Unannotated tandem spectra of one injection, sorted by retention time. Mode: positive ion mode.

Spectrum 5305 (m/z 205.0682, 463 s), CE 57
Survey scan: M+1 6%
87.864 (38) | 123.905 (38) | 149.024 (95) | 205.068 (999)

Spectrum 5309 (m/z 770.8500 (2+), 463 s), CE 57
158.964 (999) | 226.951 (910) | 294.939 (91) | 362.926 (872) | 430.913 (965) | 498.902 (195) | 566.886 (109) | 634.876 (59) | 702.860 (49) | 770.844 (25)

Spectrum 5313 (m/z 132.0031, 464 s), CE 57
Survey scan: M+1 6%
86.097 (999) | 119.898 (211) | 120.039 (171)

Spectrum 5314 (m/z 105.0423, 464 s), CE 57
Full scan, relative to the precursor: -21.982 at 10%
51.609 (953) | 52.812 (999) | 53.764 (976) | 56.024 (914) | 72.995 (932) | 93.578 (917)

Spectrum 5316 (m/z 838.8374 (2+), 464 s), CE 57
158.964 (719) | 226.951 (605) | 294.939 (54) | 362.926 (397) | 430.914 (999) | 498.901 (295) | 566.888 (185) | 634.876 (77) | 702.866 (61) | 770.846 (34) | 838.834 (25)

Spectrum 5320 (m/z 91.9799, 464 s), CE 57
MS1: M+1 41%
54.782 (999) | 56.433 (878)

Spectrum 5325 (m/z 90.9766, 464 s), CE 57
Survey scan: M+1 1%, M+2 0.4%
79.709 (999) | 81.816 (994)

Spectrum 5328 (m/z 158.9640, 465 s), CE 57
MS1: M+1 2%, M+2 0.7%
90.977 (999)

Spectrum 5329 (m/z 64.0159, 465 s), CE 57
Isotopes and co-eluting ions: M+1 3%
50.338 (999) | 57.394 (992)

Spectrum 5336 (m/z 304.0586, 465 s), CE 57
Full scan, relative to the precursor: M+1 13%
50.156 (56) | 50.985 (65) | 59.721 (66) | 63.380 (63) | 90.977 (999) | 118.433 (57) | 174.280 (67) | 236.073 (64)

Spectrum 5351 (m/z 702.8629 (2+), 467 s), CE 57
158.964 (959) | 226.951 (999) | 294.939 (217) | 362.926 (989) | 430.914 (655) | 498.903 (90) | 566.885 (39) | 634.876 (22)

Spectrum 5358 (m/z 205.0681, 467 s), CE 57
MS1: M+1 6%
69.891 (8) | 120.081 (9) | 149.023 (20) | 205.068 (999)

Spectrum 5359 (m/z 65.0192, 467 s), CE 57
50.049 (741) | 50.214 (792) | 51.841 (999) | 52.307 (893) | 52.954 (779) | 54.183 (788) | 56.219 (774) | 56.594 (836) | 57.607 (684) | 58.746 (806) | 60.253 (812) | 61.180 (726) | 62.478 (839) | 62.641 (926) | 62.645 (739) | 62.762 (742)

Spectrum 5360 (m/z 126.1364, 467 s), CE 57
51.444 (30) | 62.089 (60) | 62.098 (199) | 73.534 (30) | 75.795 (38) | 80.131 (999) | 108.011 (68)

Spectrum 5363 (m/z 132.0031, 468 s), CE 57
68.892 (131) | 71.543 (122) | 86.096 (999) | 95.981 (134) | 117.386 (140)

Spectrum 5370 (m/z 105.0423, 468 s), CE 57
53.713 (835) | 56.981 (789) | 100.874 (999) | 102.314 (783)

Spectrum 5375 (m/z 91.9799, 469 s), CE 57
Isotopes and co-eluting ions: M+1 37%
62.413 (999) | 69.621 (798) | 80.985 (819)

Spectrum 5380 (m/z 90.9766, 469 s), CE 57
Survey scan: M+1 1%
51.884 (999) | 63.487 (955) | 82.860 (899) | 88.253 (982)

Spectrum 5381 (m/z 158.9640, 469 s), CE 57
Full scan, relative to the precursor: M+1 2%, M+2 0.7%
90.977 (999)

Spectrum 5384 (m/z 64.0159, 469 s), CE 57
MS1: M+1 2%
51.097 (890) | 59.068 (999)

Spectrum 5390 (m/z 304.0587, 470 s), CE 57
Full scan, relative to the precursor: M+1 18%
74.835 (74) | 90.977 (999) | 91.273 (69) | 122.320 (79) | 152.839 (83) | 152.912 (88)

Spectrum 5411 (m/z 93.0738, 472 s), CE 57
52.657 (810) | 55.810 (911) | 62.553 (910) | 89.217 (999)

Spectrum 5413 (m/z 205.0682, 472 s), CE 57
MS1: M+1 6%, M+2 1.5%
51.268 (13) | 56.309 (11) | 63.612 (11) | 80.595 (10) | 205.068 (999)

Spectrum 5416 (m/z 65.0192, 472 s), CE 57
51.999 (918) | 52.615 (898) | 52.793 (916) | 54.696 (862) | 55.149 (999) | 55.315 (968) | 56.846 (940) | 56.872 (958) | 57.205 (876) | 57.391 (866) | 57.500 (980) | 59.807 (937) | 59.939 (929) | 60.381 (937) | 60.876 (973) | 61.213 (983) | 61.581 (970)

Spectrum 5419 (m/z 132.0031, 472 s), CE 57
62.961 (215) | 86.060 (249) | 86.096 (999)

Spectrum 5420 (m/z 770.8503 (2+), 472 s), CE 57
158.964 (887) | 226.951 (902) | 226.978 (21) | 294.939 (106) | 362.926 (942) | 430.913 (999) | 498.901 (191) | 566.887 (80) | 634.876 (47) | 702.859 (42)

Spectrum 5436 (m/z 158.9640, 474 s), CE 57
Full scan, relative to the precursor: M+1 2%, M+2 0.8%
90.977 (999) | 96.052 (22)

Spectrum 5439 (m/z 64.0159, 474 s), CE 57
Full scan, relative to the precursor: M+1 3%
50.407 (999)

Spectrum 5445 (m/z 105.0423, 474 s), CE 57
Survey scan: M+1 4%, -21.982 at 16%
54.965 (999) | 60.750 (871) | 80.292 (843) | 90.993 (857) | 92.080 (864)

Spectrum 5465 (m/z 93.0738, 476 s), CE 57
53.264 (879) | 72.173 (886) | 77.718 (799) | 79.623 (999) | 83.548 (803) | 86.031 (871)

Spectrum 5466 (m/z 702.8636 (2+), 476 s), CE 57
139.685 (28) | 158.964 (741) | 214.518 (34) | 226.952 (957) | 294.938 (145) | 362.926 (999) | 362.976 (52) | 430.914 (754) | 498.901 (99) | 525.390 (28) | 566.892 (45) | 834.082 (36) | 1039.930 (46)

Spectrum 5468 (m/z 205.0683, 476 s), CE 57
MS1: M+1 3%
103.987 (31) | 142.006 (32) | 149.023 (151) | 205.068 (999)

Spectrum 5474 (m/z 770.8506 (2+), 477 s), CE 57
158.964 (951) | 221.857 (62) | 226.951 (908) | 238.838 (43) | 294.938 (95) | 350.436 (52) | 362.926 (998) | 430.913 (999) | 498.900 (130) | 566.888 (64) | 634.878 (56) | 702.864 (83) | 1040.701 (56) | 1205.050 (51)

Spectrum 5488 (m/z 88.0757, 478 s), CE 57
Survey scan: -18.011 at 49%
69.037 (999)

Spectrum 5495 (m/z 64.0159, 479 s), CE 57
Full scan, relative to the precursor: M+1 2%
50.382 (838) | 50.572 (846) | 50.613 (775) | 51.359 (695) | 53.120 (704) | 53.591 (738) | 54.324 (724) | 55.973 (703) | 56.975 (694) | 57.734 (682) | 57.885 (675) | 57.926 (938) | 58.202 (696) | 61.236 (999) | 61.403 (923) | 61.611 (827)

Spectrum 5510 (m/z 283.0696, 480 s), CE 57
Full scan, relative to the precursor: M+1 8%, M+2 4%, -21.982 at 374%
62.977 (10) | 276.823 (11) | 283.070 (999)

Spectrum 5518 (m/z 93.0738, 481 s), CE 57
53.899 (900) | 55.322 (905) | 60.404 (999) | 83.981 (939)

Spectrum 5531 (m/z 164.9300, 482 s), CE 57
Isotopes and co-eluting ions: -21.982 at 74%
62.982 (519) | 101.994 (48) | 103.039 (68) | 164.930 (999)

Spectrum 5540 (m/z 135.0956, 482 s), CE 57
60.805 (75) | 61.515 (63) | 68.748 (69) | 79.354 (70) | 93.074 (999) | 93.578 (73) | 104.726 (75) | 135.096 (578)

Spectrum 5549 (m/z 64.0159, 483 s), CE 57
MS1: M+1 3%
53.976 (999)

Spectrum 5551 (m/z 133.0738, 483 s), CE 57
87.055 (21) | 88.059 (49) | 90.055 (594) | 91.058 (999) | 115.069 (30) | 116.053 (22)

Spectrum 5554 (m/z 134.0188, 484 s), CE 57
87.055 (65) | 91.058 (165) | 92.059 (999) | 134.019 (140)

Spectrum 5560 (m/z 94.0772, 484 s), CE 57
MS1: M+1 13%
60.943 (190) | 61.534 (199) | 69.664 (201) | 89.361 (174) | 92.417 (186) | 94.077 (999)

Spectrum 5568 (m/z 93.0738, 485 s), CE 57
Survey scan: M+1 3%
58.949 (69) | 65.486 (67) | 93.074 (999)

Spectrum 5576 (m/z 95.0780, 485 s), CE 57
53.039 (819) | 62.069 (618) | 67.055 (999) | 86.930 (523) | 95.078 (825)

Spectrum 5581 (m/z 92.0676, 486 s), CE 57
58.012 (752) | 59.865 (609) | 71.456 (663) | 92.068 (999)

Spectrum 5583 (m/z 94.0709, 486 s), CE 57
60.519 (990) | 68.742 (999)

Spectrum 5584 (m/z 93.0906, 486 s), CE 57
53.145 (999) | 56.414 (974) | 67.765 (997) | 86.752 (956)

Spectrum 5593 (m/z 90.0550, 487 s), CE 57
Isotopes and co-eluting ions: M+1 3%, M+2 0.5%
55.964 (280) | 90.055 (999)

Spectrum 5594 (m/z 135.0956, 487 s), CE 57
93.074 (999) | 104.909 (140) | 121.006 (112) | 135.095 (578)

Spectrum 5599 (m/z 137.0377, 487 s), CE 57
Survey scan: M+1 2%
50.656 (69) | 58.634 (88) | 77.508 (92) | 89.359 (81) | 109.876 (96) | 137.037 (999)

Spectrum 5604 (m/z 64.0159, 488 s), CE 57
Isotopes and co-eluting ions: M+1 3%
56.377 (953) | 58.308 (999)

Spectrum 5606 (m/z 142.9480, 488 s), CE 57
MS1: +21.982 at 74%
73.373 (539) | 114.016 (524) | 117.302 (509) | 120.805 (533) | 124.937 (979) | 142.948 (999)

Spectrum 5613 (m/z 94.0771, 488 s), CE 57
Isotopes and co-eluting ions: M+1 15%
54.575 (302) | 63.871 (380) | 94.077 (999)

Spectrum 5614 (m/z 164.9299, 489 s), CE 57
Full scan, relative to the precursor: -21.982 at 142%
62.982 (523) | 87.901 (32) | 164.930 (999)

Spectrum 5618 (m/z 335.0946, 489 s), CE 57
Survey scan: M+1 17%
52.076 (16) | 70.065 (51) | 83.997 (20) | 84.081 (22) | 86.097 (33) | 228.034 (18) | 335.095 (999)

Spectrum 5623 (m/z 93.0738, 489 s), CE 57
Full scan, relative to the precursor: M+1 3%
51.409 (257) | 66.726 (296) | 73.960 (259) | 74.400 (333) | 93.074 (999)

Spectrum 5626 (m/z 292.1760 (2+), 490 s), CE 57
70.065 (999) | 72.081 (48) | 84.044 (29) | 84.081 (193) | 129.102 (40) | 144.102 (63) | 161.128 (75) | 169.133 (34) | 199.108 (96) | 227.103 (65) | 292.176 (188) | 357.251 (86) | 468.284 (29)

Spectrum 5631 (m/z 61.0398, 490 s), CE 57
50.283 (29) | 50.721 (26) | 51.256 (27) | 51.452 (25) | 51.568 (27) | 52.231 (29) | 54.411 (29) | 54.780 (26) | 55.341 (28) | 55.447 (25) | 57.365 (25) | 58.255 (29) | 58.770 (27) | 61.040 (999)

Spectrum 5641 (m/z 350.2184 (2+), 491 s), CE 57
55.054 (56) | 70.065 (279) | 71.060 (84) | 72.081 (346) | 88.087 (45) | 90.106 (27) | 103.054 (61) | 115.087 (30) | 116.070 (38) | 120.081 (386) | 158.091 (28) | 158.129 (34) | 159.113 (31) | 187.106 (33) | 190.098 (30) | 203.151 (83) | 218.126 (26) | 237.134 (27) | 350.219 (999) | 442.279 (34) | 513.313 (44) | 600.346 (67)

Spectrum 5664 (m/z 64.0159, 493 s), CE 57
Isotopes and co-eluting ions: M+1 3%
56.656 (999)

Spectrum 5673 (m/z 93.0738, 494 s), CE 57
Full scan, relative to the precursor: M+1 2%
54.387 (160) | 66.352 (153) | 75.154 (144) | 83.405 (157) | 90.243 (160) | 93.074 (999)

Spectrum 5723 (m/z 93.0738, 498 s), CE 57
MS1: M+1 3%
50.490 (244) | 50.542 (226) | 50.777 (219) | 57.039 (223) | 61.475 (256) | 67.799 (227) | 87.274 (220) | 88.328 (255) | 93.074 (999)

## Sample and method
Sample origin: Homo sapiens; Rickettsia parkeri
Mass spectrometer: Thermo Q Exactive HF hybrid Orbitrap
Study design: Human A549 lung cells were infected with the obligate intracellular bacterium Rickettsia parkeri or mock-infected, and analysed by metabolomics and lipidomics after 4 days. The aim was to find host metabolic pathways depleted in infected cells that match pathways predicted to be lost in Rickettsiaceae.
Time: 4 days
Strain: A549
Treatment: Rickettsia parkeri infection
Material: A549 cells
Sample: genotype: Rickettsia parkeri & human
Study: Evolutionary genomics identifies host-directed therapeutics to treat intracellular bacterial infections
